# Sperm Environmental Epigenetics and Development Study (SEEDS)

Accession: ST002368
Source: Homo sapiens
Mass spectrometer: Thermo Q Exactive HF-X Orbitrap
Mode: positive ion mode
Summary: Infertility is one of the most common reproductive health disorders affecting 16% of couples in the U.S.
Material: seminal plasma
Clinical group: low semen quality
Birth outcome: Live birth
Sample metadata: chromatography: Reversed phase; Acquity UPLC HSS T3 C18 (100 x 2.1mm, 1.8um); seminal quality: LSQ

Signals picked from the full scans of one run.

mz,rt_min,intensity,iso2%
131.1181,0.49,3.2e6,-
130.0860,0.49,3.2e6,-
162.5871,0.49,3.1e6,-
189.1235,0.49,2.8e6,-
86.0965,0.49,2.7e6,-
165.0246,0.49,2.7e6,-
98.9420,0.49,2.5e6,-
163.0453,0.49,2.5e6,-
172.9424,0.49,2.5e6,-
143.0914,0.49,2.3e6,-
154.6128,0.49,2.2e6,-
126.0551,0.49,2.2e6,-
172.1207,0.49,2.2e6,-
181.1260,0.49,2.1e6,-
153.0064,0.49,1.7e6,-
161.1285,0.49,1.7e6,-
221.1497,0.49,1.6e6,-
159.6287,0.49,1.4e6,-
347.2653,0.49,1.4e6,-
149.0116,0.49,1.1e6,-
233.1496,0.49,1.1e6,-
190.1313,0.49,1.1e6,-
130.6023,0.49,9.3e5,-
194.6496,0.49,8.8e5,-
135.1207,0.49,8.4e5,-
191.1391,0.49,8.3e5,-
101.5631,0.51,1.3e7,-
234.1449,0.51,1.1e7,-
244.1292,0.51,9.8e6,-
172.1319,0.51,6.1e6,-
291.1663,0.51,4.1e6,-
163.1078,0.51,3.8e6,-
308.2179,0.51,3.4e6,-
226.1175,0.51,3.2e6,-
185.0917,0.51,2.7e6,-
112.0758,0.51,1.0e6,-
156.0768,0.53,2.3e7,-
213.0983,0.53,2.2e7,-
116.0707,0.53,5.5e6,-
148.1100,0.53,1.9e6,-
115.0867,0.53,1.0e6,-
309.1656,0.53,1.0e6,-
274.9413,0.53,8.7e5,-
111.0895,0.55,5.7e6,-
272.9443,0.55,5.4e6,-
225.2051,0.55,3.6e6,-
177.0612,0.55,2.8e6,-
106.9507,0.56,2.3e7,-
122.9246,0.56,1.5e7,-
258.8993,0.56,1.5e7,-
207.0507,0.56,7.9e6,-
336.0154,0.56,3.6e6,-
83.0216,0.56,2.3e6,-
185.0422,0.56,1.4e6,-
135.0029,0.56,1.1e6,-
185.0689,0.58,3.8e6,-
219.0266,0.60,2.2e7,-
116.0707,0.60,9.9e6,-
130.0497,0.62,2.0e7,-
104.1029,0.62,1.6e7,-
133.0609,0.62,1.5e7,-
190.0823,0.62,5.8e6,-
226.0822,0.64,2.0e7,-
216.0632,0.64,1.6e7,-
134.0449,0.64,1.6e7,-
131.0534,0.64,1.4e7,-
126.0221,0.64,1.3e7,-
121.0691,0.64,1.2e7,-
104.0999,0.64,6.6e6,-
142.0265,0.64,5.7e6,-
86.0964,0.64,3.8e6,-
88.0394,0.64,2.8e6,-
377.2029,0.64,1.4e6,-
260.0529,0.65,1.8e7,-
205.0683,0.65,1.8e7,-
119.0897,0.65,1.8e7,-
262.1032,0.65,1.1e7,-
165.0758,0.65,9.0e6,-
111.0442,0.65,4.9e6,-
138.0532,0.65,4.7e6,-
76.0394,0.65,3.7e6,-
274.0686,0.65,2.9e6,-
357.0555,0.65,2.3e6,-
109.0285,0.68,2.3e7,-
155.0105,0.68,1.3e7,-
212.0431,0.68,1.2e7,-
128.0424,0.68,1.2e7,-
115.0383,0.68,1.2e7,-
335.0735,0.68,9.8e6,-
247.0577,0.68,9.5e6,-
129.0547,0.68,9.3e6,-
163.0601,0.68,9.3e6,-
123.0653,0.68,8.9e6,-
261.0369,0.68,7.6e6,-
81.0336,0.68,7.6e6,-
173.0210,0.68,6.7e6,-
243.0264,0.68,6.6e6,-
309.1291,0.68,6.3e6,-
284.0874,0.68,5.5e6,-
98.0318,0.68,5.4e6,-
